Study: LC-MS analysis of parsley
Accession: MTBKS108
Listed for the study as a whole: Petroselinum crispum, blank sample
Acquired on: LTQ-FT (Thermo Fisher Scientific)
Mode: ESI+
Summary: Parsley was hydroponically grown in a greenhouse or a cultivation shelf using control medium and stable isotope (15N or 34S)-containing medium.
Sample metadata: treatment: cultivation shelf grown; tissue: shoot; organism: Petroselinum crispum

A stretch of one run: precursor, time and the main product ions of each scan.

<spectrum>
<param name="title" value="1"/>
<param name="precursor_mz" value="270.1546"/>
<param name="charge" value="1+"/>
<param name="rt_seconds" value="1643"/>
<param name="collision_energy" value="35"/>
<m_z>253.0995 252.2122 248.2641 242.0672 234.2440 226.0744 224.1110 208.0871 205.8366 153.1266</m_z>
<intensity>100 66 12 31 12 30 13 11 17 13</intensity>
</spectrum>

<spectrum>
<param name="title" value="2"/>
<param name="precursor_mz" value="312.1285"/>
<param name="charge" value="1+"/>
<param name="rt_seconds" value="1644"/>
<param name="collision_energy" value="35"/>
<m_z>294.8036 294.0837 266.0978 248.8635 231.0712</m_z>
<intensity>16 6 3 100 3</intensity>
</spectrum>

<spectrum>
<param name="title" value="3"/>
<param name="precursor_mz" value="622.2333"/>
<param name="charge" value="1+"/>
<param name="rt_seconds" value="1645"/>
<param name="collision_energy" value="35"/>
<m_z>603.9908 578.3912 576.0959 504.3749 410.8720 392.9845 366.1310 248.7854 230.8709 213.0322</m_z>
<intensity>28 28 12 14 65 100 13 15 45 18</intensity>
</spectrum>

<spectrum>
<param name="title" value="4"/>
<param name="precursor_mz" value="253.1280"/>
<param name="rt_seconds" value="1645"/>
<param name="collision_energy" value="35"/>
<m_z>236.0503 235.0556 225.1958 217.0067 207.1892 197.0344 162.8709 121.9217 90.9272 73.0392</m_z>
<intensity>21 93 17 16 28 15 17 14 100 19</intensity>
</spectrum>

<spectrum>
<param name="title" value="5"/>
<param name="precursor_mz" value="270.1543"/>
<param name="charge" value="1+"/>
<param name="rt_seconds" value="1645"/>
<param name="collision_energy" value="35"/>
<m_z>253.0560 252.0411 242.0539 227.0765 226.1828 223.9710 208.1631 188.1332 158.0744 153.0094</m_z>
<intensity>100 63 26 17 11 15 12 12 9 12</intensity>
</spectrum>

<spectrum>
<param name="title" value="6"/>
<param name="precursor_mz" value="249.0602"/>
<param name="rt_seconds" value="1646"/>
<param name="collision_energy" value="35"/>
<m_z>230.9777 206.8917 204.9952 203.0633 193.1301 180.9729 173.0962 144.9903 127.0262 114.9395</m_z>
<intensity>100 6 10 9 10 8 17 22 23 7</intensity>
</spectrum>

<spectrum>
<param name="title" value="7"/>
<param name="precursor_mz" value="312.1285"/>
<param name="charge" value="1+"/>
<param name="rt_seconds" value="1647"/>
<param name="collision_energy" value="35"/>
<m_z>294.8430 293.9321 266.0142 248.8947 231.1302</m_z>
<intensity>19 5 2 100 4</intensity>
</spectrum>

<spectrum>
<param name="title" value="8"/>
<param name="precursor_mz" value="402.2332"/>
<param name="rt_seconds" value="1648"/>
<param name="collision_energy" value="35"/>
<m_z>324.9053 222.8108 195.0601 132.9786</m_z>
<intensity>4 8 100 3</intensity>
</spectrum>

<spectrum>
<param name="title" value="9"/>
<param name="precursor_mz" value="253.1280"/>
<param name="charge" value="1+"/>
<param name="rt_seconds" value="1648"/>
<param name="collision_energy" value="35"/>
<m_z>238.0416 236.0978 235.0563 225.0336 211.8331 207.0254 193.1310 162.8858 150.9916 122.0151</m_z>
<intensity>13 13 100 29 17 25 12 17 14 17</intensity>
</spectrum>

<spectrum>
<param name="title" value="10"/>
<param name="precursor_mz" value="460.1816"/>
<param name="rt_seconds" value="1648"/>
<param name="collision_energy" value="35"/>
<m_z>442.2288 441.2839 328.0432 312.3281 177.0958 166.1055</m_z>
<intensity>2 3 3 2 4 100</intensity>
</spectrum>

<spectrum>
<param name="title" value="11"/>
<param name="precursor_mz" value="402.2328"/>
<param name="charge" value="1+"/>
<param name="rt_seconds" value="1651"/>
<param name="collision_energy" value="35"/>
<m_z>384.2795 325.0094 222.7907 195.0408 133.0238</m_z>
<intensity>3 8 7 100 3</intensity>
</spectrum>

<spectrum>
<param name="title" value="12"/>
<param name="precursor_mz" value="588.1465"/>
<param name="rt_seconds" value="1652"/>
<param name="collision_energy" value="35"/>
<m_z>570.4703 569.3770 476.3329 455.4330 453.0086 440.7050 440.0351 348.0189 250.1277 227.0610</m_z>
<intensity>24 47 26 21 100 19 23 23 29 65</intensity>
</spectrum>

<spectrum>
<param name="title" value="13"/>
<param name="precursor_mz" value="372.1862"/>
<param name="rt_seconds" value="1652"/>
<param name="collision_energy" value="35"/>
<m_z>362.9269 354.9186 354.2682 353.0709 337.1148 295.0532 294.2681 258.8296 222.9774 210.1122</m_z>
<intensity>9 72 42 19 14 100 12 34 27 22</intensity>
</spectrum>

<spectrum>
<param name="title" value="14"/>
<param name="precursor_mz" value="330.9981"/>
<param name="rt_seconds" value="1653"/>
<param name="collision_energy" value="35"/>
<m_z>321.8931 313.2342 312.1897 300.9107 289.9238 280.0030 273.1870 253.0653 227.0560 168.0653</m_z>
<intensity>4 17 15 5 100 4 5 6 4 7</intensity>
</spectrum>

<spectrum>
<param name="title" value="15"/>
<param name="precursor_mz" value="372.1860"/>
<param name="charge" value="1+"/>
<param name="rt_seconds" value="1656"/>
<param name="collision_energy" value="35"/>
<m_z>354.9187 354.2392 353.1219 295.0845 258.7698 222.8739 210.0044 192.8674 162.8835 114.9014</m_z>
<intensity>51 26 6 100 33 27 7 6 4 5</intensity>
</spectrum>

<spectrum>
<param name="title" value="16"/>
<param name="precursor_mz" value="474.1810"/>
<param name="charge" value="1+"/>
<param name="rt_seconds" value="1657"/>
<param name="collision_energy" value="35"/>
<m_z>456.3475 455.3897 410.8717 410.2016 392.9584 392.2003 374.8693 356.9564 248.9799 231.0133</m_z>
<intensity>5 3 100 16 46 4 18 3 12 9</intensity>
</spectrum>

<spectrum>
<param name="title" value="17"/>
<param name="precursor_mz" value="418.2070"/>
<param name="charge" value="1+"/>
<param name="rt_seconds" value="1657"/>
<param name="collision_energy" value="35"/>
<m_z>400.1269 238.0699 166.1037 120.0266</m_z>
<intensity>10 6 100 7</intensity>
</spectrum>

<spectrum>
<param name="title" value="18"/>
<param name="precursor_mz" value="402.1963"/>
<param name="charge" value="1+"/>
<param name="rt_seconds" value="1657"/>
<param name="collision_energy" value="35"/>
<m_z>384.1711 324.9343 222.8423 195.0660 162.9672 132.9498</m_z>
<intensity>4 15 10 100 3 3</intensity>
</spectrum>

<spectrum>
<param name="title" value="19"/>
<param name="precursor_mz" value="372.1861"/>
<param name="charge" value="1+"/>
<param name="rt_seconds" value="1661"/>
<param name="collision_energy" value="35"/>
<m_z>354.7565 353.9519 294.8830 258.7924 258.0181 222.8932 192.7983 163.0289 150.1083 114.9417</m_z>
<intensity>49 7 100 21 5 22 9 2 2 5</intensity>
</spectrum>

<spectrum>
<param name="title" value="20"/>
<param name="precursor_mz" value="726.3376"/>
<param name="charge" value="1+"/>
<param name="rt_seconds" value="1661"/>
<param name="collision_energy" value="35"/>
<m_z>709.1154 708.3126 680.0379 616.1876 599.1209 595.4778 594.6052 551.1957 534.3766 402.2218</m_z>
<intensity>84 60 63 62 48 40 28 100 38 55</intensity>
</spectrum>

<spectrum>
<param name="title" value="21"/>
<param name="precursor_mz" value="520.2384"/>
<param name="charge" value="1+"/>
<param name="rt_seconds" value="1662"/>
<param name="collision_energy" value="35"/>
<m_z>298.0913 166.0827</m_z>
<intensity>6 100</intensity>
</spectrum>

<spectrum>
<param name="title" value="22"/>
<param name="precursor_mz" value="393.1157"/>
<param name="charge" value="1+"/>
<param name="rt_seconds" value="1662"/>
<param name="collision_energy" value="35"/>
<m_z>375.2208 370.8343 347.2653 274.9671 272.0667 261.1469 260.0022 231.0615 230.1637 188.1431</m_z>
<intensity>41 9 10 100 17 68 10 21 9 10</intensity>
</spectrum>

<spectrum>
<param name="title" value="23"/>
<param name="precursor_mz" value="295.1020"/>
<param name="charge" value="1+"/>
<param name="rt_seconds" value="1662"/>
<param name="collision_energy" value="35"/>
<m_z>277.2038 259.1149 249.1234 241.1218 205.1459 174.9539 145.0673 132.9751 114.9747 96.9678</m_z>
<intensity>81 89 16 48 12 13 45 44 100 36</intensity>
</spectrum>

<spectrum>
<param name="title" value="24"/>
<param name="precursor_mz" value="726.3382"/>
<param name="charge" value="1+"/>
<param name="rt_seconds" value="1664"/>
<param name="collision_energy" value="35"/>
<m_z>709.4193 708.2136 682.5473 635.5323 504.2484 444.8317 376.9911 372.1205</m_z>
<intensity>37 87 41 100 48 17 15 21</intensity>
</spectrum>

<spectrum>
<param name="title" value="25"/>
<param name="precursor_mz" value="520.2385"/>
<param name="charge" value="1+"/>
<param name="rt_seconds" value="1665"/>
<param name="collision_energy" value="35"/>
<m_z>298.0571 166.0770</m_z>
<intensity>6 100</intensity>
</spectrum>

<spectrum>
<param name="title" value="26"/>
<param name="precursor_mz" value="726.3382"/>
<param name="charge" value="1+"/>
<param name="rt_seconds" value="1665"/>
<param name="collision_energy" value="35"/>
<m_z>688.6877 667.2967 643.0580 565.0239 503.0353 481.8657 461.4796 453.4824 361.1443 286.2853</m_z>
<intensity>60 49 100 75 61 43 50 46 84 44</intensity>
</spectrum>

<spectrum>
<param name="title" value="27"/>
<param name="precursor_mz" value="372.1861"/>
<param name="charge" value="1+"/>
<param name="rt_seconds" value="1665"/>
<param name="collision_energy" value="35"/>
<m_z>355.4052 354.3878 301.2578 295.9696 295.1281 259.9024 223.9355 222.9829 210.9863 210.1345</m_z>
<intensity>100 36 15 37 38 15 17 23 14 17</intensity>
</spectrum>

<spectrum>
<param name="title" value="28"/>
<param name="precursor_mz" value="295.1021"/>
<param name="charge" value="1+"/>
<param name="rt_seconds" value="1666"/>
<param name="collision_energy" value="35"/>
<m_z>277.0938 258.9344 241.1067 204.9711 174.9848 169.0389 145.0615 132.9748 114.9246 96.9306</m_z>
<intensity>67 100 38 9 19 9 50 40 84 33</intensity>
</spectrum>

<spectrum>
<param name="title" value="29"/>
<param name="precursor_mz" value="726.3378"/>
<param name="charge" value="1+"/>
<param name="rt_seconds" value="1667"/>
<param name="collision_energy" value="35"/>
<m_z>693.5375 681.9235 599.1599 593.8344 571.4151 504.2797 474.3183 464.3162 303.7573 239.1902</m_z>
<intensity>54 41 13 59 21 24 23 100 19 25</intensity>
</spectrum>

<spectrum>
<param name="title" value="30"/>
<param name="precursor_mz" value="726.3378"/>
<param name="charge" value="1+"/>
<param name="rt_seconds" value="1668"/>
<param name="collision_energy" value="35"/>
<m_z>709.0538 673.3068 609.1641 565.4236 555.7654 479.3445 467.2047 408.1889 379.0132 302.1289</m_z>
<intensity>17 50 21 27 29 22 44 100 24 15</intensity>
</spectrum>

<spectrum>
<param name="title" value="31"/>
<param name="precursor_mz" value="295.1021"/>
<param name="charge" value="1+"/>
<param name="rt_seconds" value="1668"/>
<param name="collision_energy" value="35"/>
<m_z>277.0028 258.9709 248.8943 240.9846 217.0222 174.8929 144.9986 132.8770 114.9953 96.9536</m_z>
<intensity>59 100 8 35 8 10 42 38 56 31</intensity>
</spectrum>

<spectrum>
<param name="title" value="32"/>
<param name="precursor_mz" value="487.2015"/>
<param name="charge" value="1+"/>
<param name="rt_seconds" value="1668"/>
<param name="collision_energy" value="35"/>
<m_z>469.6842 468.9329 422.9071 420.8188 383.0275 367.1110 355.1451 325.2012 265.2049 264.1852</m_z>
<intensity>100 85 29 61 73 34 41 56 30 56</intensity>
</spectrum>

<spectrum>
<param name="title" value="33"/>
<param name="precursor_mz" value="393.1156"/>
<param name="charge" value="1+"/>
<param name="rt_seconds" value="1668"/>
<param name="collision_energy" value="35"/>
<m_z>375.2639 374.2202 335.3336 332.8043 312.2328 280.0643 274.9525 261.1100 231.1101 126.9956</m_z>
<intensity>38 17 7 7 21 7 33 100 33 11</intensity>
</spectrum>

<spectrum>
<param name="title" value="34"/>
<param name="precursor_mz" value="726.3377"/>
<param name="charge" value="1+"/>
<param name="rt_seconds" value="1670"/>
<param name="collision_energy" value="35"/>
<m_z>718.4204 662.0198 651.1105 647.1162 640.2758 594.6036 565.4626 540.0892 395.4488 314.1949</m_z>
<intensity>73 97 40 34 41 68 75 38 96 100</intensity>
</spectrum>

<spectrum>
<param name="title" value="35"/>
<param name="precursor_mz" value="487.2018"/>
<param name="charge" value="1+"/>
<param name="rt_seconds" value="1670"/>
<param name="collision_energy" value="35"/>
<m_z>478.0191 469.4613 456.4285 451.2785 409.2298 383.2071 358.1105 331.0372 264.9512 245.1211</m_z>
<intensity>58 100 53 68 66 45 53 57 82 56</intensity>
</spectrum>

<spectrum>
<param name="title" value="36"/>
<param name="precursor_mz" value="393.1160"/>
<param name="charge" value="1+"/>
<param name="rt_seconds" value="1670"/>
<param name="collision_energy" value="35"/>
<m_z>384.1328 375.9369 375.3285 357.2544 278.2910 274.9783 261.0260 243.1007 231.0010 148.8374</m_z>
<intensity>15 10 16 25 12 17 100 10 33 10</intensity>
</spectrum>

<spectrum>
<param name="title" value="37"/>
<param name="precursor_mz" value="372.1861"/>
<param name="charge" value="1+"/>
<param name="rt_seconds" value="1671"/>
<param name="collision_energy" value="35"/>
<m_z>367.0938 363.6605 355.9875 355.0832 295.9646 294.8653 258.8879 224.0305 223.1381 211.0419</m_z>
<intensity>10 21 29 100 63 51 14 15 12 12</intensity>
</spectrum>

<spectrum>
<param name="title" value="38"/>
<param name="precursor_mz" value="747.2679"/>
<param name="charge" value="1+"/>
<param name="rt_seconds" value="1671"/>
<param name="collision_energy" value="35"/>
<m_z>728.4333 718.8433 711.2308 599.7097 571.5620 481.3402 479.7078 431.3552 351.1542 323.2228</m_z>
<intensity>100 29 15 18 21 21 16 18 11 13</intensity>
</spectrum>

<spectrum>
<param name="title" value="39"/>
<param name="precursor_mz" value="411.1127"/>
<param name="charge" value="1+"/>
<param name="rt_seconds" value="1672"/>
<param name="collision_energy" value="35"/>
<m_z>392.9947 392.3240 381.1023 380.0511 375.1655 374.2566 356.8362 278.9700 249.0516 231.0111</m_z>
<intensity>100 25 28 30 8 9 7 5 11 24</intensity>
</spectrum>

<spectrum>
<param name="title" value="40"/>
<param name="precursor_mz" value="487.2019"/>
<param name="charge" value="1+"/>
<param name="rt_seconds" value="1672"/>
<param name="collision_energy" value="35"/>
<m_z>469.3554 468.7103 450.7841 440.8114 420.9198 382.8145 325.2224 295.1392 264.9934 245.1454</m_z>
<intensity>61 44 38 27 40 100 32 22 44 29</intensity>
</spectrum>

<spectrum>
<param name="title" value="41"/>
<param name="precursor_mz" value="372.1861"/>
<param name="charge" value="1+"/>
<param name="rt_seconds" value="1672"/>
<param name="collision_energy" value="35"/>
<m_z>363.9904 355.9035 355.0796 354.1090 337.3055 295.9618 294.9401 223.7704 222.8256 211.1588</m_z>
<intensity>8 59 50 9 10 100 45 23 12 12</intensity>
</spectrum>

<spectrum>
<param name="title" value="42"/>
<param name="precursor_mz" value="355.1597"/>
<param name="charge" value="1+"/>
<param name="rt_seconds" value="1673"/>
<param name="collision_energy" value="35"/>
<m_z>345.7155 337.2639 319.1346 301.8032 293.0919 277.2004 267.1642 237.0912 233.1400 190.1246</m_z>
<intensity>28 100 16 9 14 10 18 13 9 15</intensity>
</spectrum>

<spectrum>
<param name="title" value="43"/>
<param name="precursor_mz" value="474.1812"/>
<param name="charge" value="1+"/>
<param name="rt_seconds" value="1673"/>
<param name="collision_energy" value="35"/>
<m_z>456.2784 410.8586 410.0722 392.8789 374.8209 357.1340 248.9236 231.0402 213.0946</m_z>
<intensity>3 100 10 51 16 2 7 8 3</intensity>
</spectrum>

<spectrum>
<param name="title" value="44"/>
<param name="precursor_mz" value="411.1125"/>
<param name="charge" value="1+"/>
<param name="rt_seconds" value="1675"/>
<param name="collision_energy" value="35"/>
<m_z>393.1203 381.1460 380.0935 375.1322 374.3734 357.0367 278.9630 249.0787 231.1976 213.0743</m_z>
<intensity>100 27 33 12 9 8 6 12 17 7</intensity>
</spectrum>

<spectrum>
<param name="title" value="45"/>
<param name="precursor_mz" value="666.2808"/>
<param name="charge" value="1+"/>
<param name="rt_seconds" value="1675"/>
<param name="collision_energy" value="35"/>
<m_z>649.3892 648.3650 622.5572 548.4819 481.2188 464.7975 449.9646 397.4413 392.9037 299.1894</m_z>
<intensity>41 65 100 45 29 80 51 60 68 41</intensity>
</spectrum>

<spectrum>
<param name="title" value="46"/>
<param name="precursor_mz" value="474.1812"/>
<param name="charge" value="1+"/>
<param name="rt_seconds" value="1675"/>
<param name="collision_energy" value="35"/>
<m_z>456.4386 410.7825 392.9265 392.2725 374.9973 374.3492 248.9117 230.9937</m_z>
<intensity>3 100 39 7 14 4 5 9</intensity>
</spectrum>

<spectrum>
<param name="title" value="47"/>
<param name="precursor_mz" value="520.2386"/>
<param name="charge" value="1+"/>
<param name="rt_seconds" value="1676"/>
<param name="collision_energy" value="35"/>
<m_z>501.0078 496.5453 492.1507 457.7135 373.9785 344.1357 299.1497 297.9985 167.0914 166.0142</m_z>
<intensity>4 100 9 4 4 8 3 4 27 72</intensity>
</spectrum>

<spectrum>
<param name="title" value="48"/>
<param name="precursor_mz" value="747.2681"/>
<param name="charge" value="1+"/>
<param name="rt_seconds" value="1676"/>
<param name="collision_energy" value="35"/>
<m_z>730.5995 685.0014 672.3328 570.3767 534.5970 393.2166 377.2230 360.2572 351.2141 349.2276</m_z>
<intensity>100 97 64 44 79 39 67 92 61 52</intensity>
</spectrum>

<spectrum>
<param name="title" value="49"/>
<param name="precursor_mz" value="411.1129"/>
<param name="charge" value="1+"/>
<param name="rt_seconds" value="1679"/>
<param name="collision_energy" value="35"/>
<m_z>393.1133 392.2809 381.1093 380.1133 375.0647 374.2273 300.1493 249.1668 231.0360 166.1263</m_z>
<intensity>100 27 34 15 13 8 9 14 25 8</intensity>
</spectrum>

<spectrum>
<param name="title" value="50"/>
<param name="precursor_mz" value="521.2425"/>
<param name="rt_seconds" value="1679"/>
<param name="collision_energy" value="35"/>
<m_z>499.0209 491.9596 470.0620 410.1465 403.1198 374.3474 344.1514 299.0224 166.9817 165.9930</m_z>
<intensity>4 19 5 8 7 9 12 6 60 100</intensity>
</spectrum>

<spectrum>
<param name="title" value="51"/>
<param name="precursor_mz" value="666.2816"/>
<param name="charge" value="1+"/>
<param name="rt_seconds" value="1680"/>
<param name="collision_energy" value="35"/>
<m_z>648.7818 648.1091 633.3883 631.2220 623.1234 622.2158 618.7933 569.1555 504.2569 386.0552</m_z>
<intensity>79 50 64 83 90 64 80 65 100 54</intensity>
</spectrum>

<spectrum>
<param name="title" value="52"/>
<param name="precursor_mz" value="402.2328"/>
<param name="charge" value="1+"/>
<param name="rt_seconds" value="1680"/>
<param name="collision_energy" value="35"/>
<m_z>252.8143 195.0732 133.0525</m_z>
<intensity>2 100 3</intensity>
</spectrum>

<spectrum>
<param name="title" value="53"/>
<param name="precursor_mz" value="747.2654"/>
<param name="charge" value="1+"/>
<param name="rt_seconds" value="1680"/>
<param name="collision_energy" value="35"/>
<m_z>729.3937 718.4229 703.0476 624.5620 393.0101 366.3297 357.3591 351.1618 349.1830 333.3003</m_z>
<intensity>84 100 24 23 21 21 24 27 41 22</intensity>
</spectrum>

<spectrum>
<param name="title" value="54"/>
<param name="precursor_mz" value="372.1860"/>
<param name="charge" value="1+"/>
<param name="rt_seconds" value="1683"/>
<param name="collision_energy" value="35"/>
<m_z>354.7567 353.8330 294.9258 258.7939 257.9308 222.8043 210.1048 192.9359 163.0149 114.9183</m_z>
<intensity>56 9 100 24 5 26 5 6 4 5</intensity>
</spectrum>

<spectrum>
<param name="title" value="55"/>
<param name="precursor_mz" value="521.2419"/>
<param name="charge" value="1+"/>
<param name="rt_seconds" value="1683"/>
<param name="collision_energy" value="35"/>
<m_z>502.3237 501.2231 498.6840 493.3617 492.0521 469.7133 403.1780 299.2511 167.0045 166.0266</m_z>
<intensity>7 5 14 6 34 5 5 5 65 100</intensity>
</spectrum>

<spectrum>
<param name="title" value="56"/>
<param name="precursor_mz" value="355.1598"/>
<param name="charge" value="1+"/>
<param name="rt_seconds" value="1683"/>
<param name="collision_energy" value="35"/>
<m_z>338.2512 337.1231 326.3830 319.2618 313.8076 237.0662 193.1303 190.0486 183.9980 166.0475</m_z>
<intensity>17 94 13 12 18 20 13 100 58 31</intensity>
</spectrum>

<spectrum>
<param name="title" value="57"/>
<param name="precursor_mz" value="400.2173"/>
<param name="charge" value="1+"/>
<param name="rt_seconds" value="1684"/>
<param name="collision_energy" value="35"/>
<m_z>390.7081 389.3812 382.4615 364.8597 356.2003 294.8765 270.1943 268.0979 238.2782 237.1552</m_z>
<intensity>26 19 54 28 38 100 38 28 24 41</intensity>
</spectrum>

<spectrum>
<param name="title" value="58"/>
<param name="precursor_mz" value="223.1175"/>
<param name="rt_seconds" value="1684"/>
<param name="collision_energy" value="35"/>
<m_z>207.0549 205.9571 205.0467 195.1492 192.9118 181.9477 177.0058 162.9109 152.0889 144.9948</m_z>
<intensity>20 3 20 3 3 6 13 100 9 13</intensity>
</spectrum>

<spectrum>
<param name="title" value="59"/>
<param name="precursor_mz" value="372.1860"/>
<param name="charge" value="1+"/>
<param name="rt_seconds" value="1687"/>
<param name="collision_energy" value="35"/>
<m_z>354.7588 354.0034 294.8898 258.7764 240.0825 223.0073 192.8397 162.9961 132.9975 115.0095</m_z>
<intensity>50 8 100 25 2 17 6 3 3 6</intensity>
</spectrum>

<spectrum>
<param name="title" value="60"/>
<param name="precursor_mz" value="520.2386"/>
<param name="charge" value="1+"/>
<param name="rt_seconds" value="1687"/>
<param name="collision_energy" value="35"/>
<m_z>298.2281 165.9951</m_z>
<intensity>5 100</intensity>
</spectrum>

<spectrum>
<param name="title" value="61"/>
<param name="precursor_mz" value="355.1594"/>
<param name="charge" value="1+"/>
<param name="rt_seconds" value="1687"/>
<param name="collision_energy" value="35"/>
<m_z>346.3457 338.3071 337.2548 326.3680 320.2492 295.7790 293.2484 237.1494 190.0779 184.0726</m_z>
<intensity>12 36 100 58 12 12 11 16 56 35</intensity>
</spectrum>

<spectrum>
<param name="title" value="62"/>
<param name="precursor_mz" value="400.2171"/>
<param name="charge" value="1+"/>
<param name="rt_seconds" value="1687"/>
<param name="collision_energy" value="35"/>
<m_z>382.3415 380.1351 356.3749 334.0237 294.9790 259.0645 238.2612 222.9809 152.1808 134.0472</m_z>
<intensity>25 20 38 27 100 24 18 34 24 15</intensity>
</spectrum>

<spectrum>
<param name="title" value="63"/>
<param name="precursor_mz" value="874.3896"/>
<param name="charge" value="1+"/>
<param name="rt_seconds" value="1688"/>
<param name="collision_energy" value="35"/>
<m_z>857.5180 831.8463 827.0151 727.5889 652.3890 650.9769 640.4956 634.0373 492.1532 332.3949</m_z>
<intensity>35 100 15 25 18 19 72 36 50 57</intensity>
</spectrum>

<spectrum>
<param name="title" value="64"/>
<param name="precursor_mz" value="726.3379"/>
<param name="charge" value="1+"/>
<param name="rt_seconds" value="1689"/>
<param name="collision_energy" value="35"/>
<m_z>707.8419 680.5829 643.5132 620.4244 559.3353 537.4740 466.1754 446.2178 371.7282 298.2490</m_z>
<intensity>66 54 100 27 38 40 47 53 47 32</intensity>
</spectrum>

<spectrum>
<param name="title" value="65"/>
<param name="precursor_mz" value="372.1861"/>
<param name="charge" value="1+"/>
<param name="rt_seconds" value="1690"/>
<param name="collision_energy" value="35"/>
<m_z>354.7813 354.0779 353.2248 295.0815 222.9512 222.2602 192.9286 162.9780 132.9659 114.8605</m_z>
<intensity>63 10 3 100 24 3 8 5 3 7</intensity>
</spectrum>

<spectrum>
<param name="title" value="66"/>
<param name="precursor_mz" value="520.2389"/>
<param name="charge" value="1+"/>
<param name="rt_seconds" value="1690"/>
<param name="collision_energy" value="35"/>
<m_z>298.1229 165.9948</m_z>
<intensity>6 100</intensity>
</spectrum>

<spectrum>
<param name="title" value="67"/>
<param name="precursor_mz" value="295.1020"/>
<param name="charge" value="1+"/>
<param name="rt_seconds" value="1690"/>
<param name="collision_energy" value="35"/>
<m_z>277.0349 258.9187 241.0763 174.9778 169.0374 145.0268 132.9531 127.0039 115.0125 97.0214</m_z>
<intensity>78 100 42 12 15 47 47 13 89 37</intensity>
</spectrum>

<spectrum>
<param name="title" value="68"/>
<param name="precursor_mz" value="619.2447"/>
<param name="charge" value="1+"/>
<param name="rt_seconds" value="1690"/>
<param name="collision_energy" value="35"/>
<m_z>610.3347 601.0832 543.3881 485.4180 456.0978 427.3388 387.3041 369.3753 362.0432 245.7670</m_z>
<intensity>74 63 58 71 100 74 63 48 55 49</intensity>
</spectrum>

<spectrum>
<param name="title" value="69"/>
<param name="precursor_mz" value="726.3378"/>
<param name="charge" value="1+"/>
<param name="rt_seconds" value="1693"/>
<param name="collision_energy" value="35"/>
<m_z>664.2224 415.9807</m_z>
<intensity>100 94</intensity>
</spectrum>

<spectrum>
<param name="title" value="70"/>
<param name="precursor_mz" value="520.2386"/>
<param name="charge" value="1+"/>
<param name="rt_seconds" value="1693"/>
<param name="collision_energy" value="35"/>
<m_z>298.0144 166.0714</m_z>
<intensity>7 100</intensity>
</spectrum>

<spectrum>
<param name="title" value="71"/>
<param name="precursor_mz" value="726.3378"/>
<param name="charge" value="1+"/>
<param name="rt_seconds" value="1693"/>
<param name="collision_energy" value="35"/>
<m_z>709.5976 708.5205 691.7656 681.1475 656.3305 652.3981 624.6490 571.4263 550.3377 341.2664</m_z>
<intensity>55 20 52 33 36 19 63 34 100 20</intensity>
</spectrum>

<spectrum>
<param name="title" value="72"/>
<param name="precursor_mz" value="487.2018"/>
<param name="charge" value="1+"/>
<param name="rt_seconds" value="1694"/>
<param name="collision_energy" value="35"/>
<m_z>478.0542 472.2143 470.3621 469.4040 468.3165 451.3684 382.3307 325.2814 324.3527 307.2689</m_z>
<intensity>100 36 20 66 42 23 25 19 18 21</intensity>
</spectrum>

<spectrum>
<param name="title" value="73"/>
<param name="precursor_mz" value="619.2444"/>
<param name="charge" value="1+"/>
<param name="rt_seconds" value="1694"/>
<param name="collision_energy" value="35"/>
<m_z>601.4564 600.5876 583.4083 582.1151 490.3011 486.3177 456.3680 440.4722 438.0225 420.9843</m_z>
<intensity>37 100 43 44 94 63 50 69 66 64</intensity>
</spectrum>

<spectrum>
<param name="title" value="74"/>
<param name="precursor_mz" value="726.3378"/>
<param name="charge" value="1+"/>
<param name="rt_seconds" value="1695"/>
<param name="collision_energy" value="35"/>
<m_z>708.3880 683.9495 636.1516 560.6092 498.5258 421.4850 385.3409 354.1715</m_z>
<intensity>27 100 16 33 59 34 7 20</intensity>
</spectrum>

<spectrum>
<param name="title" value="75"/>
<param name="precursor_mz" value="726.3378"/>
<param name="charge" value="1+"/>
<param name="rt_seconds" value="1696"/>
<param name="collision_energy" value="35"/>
<m_z>717.9410 709.2802 681.2365 667.4595 662.4477 565.6296 542.2807 539.2848 529.1278 314.2220</m_z>
<intensity>66 100 36 50 29 46 37 51 33 68</intensity>
</spectrum>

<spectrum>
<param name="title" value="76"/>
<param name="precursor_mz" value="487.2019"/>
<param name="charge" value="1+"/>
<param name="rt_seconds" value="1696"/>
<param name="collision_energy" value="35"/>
<m_z>472.7826 469.2139 468.1188 385.2963 382.4205 338.8837 325.0689 315.9376 309.7350 229.1346</m_z>
<intensity>14 52 10 11 100 13 28 10 12 8</intensity>
</spectrum>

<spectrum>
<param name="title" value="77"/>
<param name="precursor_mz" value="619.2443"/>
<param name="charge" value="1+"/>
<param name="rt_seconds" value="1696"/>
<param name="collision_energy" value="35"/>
<m_z>586.9944 575.4979 533.3179 528.5738 489.3159 472.1799 457.3111 456.2438 325.0063 260.2158</m_z>
<intensity>100 36 33 47 40 37 49 64 36 33</intensity>
</spectrum>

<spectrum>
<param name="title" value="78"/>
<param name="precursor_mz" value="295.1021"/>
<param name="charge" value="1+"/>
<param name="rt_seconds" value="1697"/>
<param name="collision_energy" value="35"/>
<m_z>277.1407 259.0723 241.0753 205.0358 174.9828 169.0781 145.0057 132.9849 114.9730 96.9892</m_z>
<intensity>72 100 40 11 15 10 51 43 87 37</intensity>
</spectrum>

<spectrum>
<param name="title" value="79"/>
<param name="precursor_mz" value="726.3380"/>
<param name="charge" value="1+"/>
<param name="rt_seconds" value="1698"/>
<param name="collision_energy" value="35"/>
<m_z>682.4769 640.4010 608.6158 577.4123 511.5153 454.2704 440.5356 439.4672 418.3889 348.2561</m_z>
<intensity>100 56 77 38 33 46 32 37 46 46</intensity>
</spectrum>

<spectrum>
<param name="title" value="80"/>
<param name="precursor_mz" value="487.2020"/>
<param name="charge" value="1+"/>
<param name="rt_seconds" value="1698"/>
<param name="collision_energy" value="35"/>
<m_z>469.2889 468.4745 457.3534 413.3106 389.1390 383.1914 382.1537 345.2390 325.1056 215.1773</m_z>
<intensity>100 81 27 35 22 85 62 36 72 25</intensity>
</spectrum>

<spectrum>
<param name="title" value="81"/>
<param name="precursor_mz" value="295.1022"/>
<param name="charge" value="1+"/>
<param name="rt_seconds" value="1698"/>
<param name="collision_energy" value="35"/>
<m_z>276.9740 258.9251 248.9735 241.0018 174.9155 169.0701 145.0044 132.9556 114.9782 96.9269</m_z>
<intensity>84 100 13 48 17 12 52 42 90 43</intensity>
</spectrum>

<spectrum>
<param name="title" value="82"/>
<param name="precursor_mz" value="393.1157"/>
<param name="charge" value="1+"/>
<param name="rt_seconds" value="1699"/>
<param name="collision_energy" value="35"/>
<m_z>383.4395 375.2133 374.1839 357.2912 356.3015 344.9089 321.2334 261.0801 230.0958 154.8921</m_z>
<intensity>5 29 9 12 8 9 19 100 12 18</intensity>
</spectrum>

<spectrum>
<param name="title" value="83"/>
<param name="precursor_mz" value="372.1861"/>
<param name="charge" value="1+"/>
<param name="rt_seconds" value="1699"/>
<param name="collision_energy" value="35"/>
<m_z>364.1305 356.1077 355.3271 353.8554 296.0021 294.8966 222.9038 210.0207 192.9668 165.0223</m_z>
<intensity>30 21 68 20 42 100 29 52 29 19</intensity>
</spectrum>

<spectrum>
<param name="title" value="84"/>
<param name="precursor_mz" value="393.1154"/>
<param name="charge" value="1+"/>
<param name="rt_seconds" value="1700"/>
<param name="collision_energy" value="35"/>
<m_z>376.0459 375.3182 355.4127 345.2529 332.8915 274.7722 261.0857 259.2931 231.1626 148.9641</m_z>
<intensity>11 72 11 10 24 25 100 10 12 10</intensity>
</spectrum>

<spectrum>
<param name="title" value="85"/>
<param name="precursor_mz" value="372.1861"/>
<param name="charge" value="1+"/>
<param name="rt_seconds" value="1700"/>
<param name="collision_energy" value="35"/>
<m_z>355.9730 355.1573 351.3012 329.1659 295.8504 294.8425 286.8339 241.2007 223.9922 223.2566</m_z>
<intensity>63 100 15 13 76 46 13 12 11 19</intensity>
</spectrum>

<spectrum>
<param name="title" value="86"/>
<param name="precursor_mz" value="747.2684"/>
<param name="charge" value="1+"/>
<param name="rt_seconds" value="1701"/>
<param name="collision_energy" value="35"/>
<m_z>730.3510 728.4767 615.5630 589.4329 482.1948 456.4922 393.2269 349.1958 307.0300 306.1452</m_z>
<intensity>17 23 15 22 25 20 100 20 21 27</intensity>
</spectrum>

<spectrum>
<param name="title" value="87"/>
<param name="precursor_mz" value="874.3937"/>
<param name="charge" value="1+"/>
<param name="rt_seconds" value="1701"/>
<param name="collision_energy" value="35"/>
<m_z>855.5622 814.6982 808.1523 773.7225 771.5845 570.2363 556.3798 403.1532 335.7417 286.2289</m_z>
<intensity>80 54 98 84 100 68 28 22 56 45</intensity>
</spectrum>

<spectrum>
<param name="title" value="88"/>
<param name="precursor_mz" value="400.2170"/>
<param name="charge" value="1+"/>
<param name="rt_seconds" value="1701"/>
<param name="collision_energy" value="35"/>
<m_z>391.2561 382.9970 382.2691 381.3316 380.0613 365.2078 364.3951 294.9685 165.9911 151.9794</m_z>
<intensity>29 27 68 33 33 22 25 100 23 25</intensity>
</spectrum>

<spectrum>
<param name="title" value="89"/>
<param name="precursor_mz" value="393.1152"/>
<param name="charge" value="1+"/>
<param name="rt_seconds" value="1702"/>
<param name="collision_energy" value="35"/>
<m_z>384.7202 375.2735 356.6672 347.0609 280.1565 278.7411 274.8429 261.0240 231.0287 148.9791</m_z>
<intensity>12 24 19 12 18 12 51 100 17 19</intensity>
</spectrum>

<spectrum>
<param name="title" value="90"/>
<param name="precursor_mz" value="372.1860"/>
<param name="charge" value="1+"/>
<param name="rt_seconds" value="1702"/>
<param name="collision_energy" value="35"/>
<m_z>363.9511 356.0739 355.1152 345.3277 328.6593 313.1746 307.2197 301.3699 296.3437 193.1407</m_z>
<intensity>35 76 100 17 22 20 30 20 26 33</intensity>
</spectrum>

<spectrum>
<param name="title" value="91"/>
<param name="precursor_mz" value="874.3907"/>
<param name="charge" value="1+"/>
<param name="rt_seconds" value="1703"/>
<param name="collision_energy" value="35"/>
<m_z>831.4157 830.6331 807.6341 799.2576 745.2632 698.2388 684.1533 651.0159 644.4708 510.1046</m_z>
<intensity>46 100 50 73 27 26 43 47 31 29</intensity>
</spectrum>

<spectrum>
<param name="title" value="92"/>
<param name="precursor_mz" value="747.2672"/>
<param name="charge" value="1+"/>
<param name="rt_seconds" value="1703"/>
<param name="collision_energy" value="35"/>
<m_z>736.2312 729.3526 703.3785 615.1144 486.1991 393.2061 357.9147 357.1721 349.1334 212.1666</m_z>
<intensity>69 65 22 21 35 100 43 17 39 21</intensity>
</spectrum>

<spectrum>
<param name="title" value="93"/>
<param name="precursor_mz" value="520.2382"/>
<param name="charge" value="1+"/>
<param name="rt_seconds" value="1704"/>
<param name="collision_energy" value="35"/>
<m_z>512.9712 512.2603 503.1929 496.7239 403.1356 370.2093 299.1358 298.0002 167.0318 166.0504</m_z>
<intensity>2 5 10 8 14 5 4 7 67 100</intensity>
</spectrum>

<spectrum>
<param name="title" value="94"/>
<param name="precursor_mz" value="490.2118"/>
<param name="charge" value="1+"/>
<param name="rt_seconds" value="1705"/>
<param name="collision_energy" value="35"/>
<m_z>472.9242 472.1805 454.3622 343.1829 339.1573 320.7140 306.1035 297.0219 296.1270 166.0351</m_z>
<intensity>100 46 9 17 16 14 13 15 9 16</intensity>
</spectrum>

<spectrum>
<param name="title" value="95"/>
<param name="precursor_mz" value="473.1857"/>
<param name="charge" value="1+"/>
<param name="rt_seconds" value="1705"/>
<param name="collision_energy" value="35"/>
<m_z>455.3711 452.7854 429.1832 355.1598 339.0790 321.0446 311.2506 310.3407 308.1688 245.0220</m_z>
<intensity>77 41 100 97 41 59 41 45 67 49</intensity>
</spectrum>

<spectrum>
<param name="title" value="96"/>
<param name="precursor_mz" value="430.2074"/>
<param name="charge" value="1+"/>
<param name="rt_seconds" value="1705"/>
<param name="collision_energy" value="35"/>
<m_z>166.0033</m_z>
<intensity>100</intensity>
</spectrum>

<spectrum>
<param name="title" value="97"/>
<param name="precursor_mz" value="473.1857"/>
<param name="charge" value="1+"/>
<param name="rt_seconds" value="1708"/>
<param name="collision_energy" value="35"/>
<m_z>455.2752 454.4179 437.1698 429.2415 355.0350 311.0439 310.2841 308.0609 289.0028 165.9791</m_z>
<intensity>100 38 34 76 54 33 28 29 30 25</intensity>
</spectrum>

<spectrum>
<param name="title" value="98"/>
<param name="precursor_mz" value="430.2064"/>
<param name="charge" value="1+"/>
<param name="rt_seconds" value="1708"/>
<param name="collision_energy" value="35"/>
<m_z>265.0203 166.0056</m_z>
<intensity>2 100</intensity>
</spectrum>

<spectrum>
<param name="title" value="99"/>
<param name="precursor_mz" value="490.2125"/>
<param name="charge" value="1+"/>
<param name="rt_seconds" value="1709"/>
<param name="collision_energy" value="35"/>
<m_z>472.7287 471.9289 343.2059 338.9785 321.0960 320.3456 306.2217 296.1485 293.2622 166.0815</m_z>
<intensity>100 25 8 27 11 8 12 8 9 12</intensity>
</spectrum>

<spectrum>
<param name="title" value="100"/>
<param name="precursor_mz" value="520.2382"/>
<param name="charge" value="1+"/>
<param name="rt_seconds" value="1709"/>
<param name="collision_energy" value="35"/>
<m_z>503.4026 496.6752 485.8868 462.5097 461.9091 403.1126 374.2282 371.0062 167.1267 166.0320</m_z>
<intensity>10 21 5 9 14 10 4 4 43 100</intensity>
</spectrum>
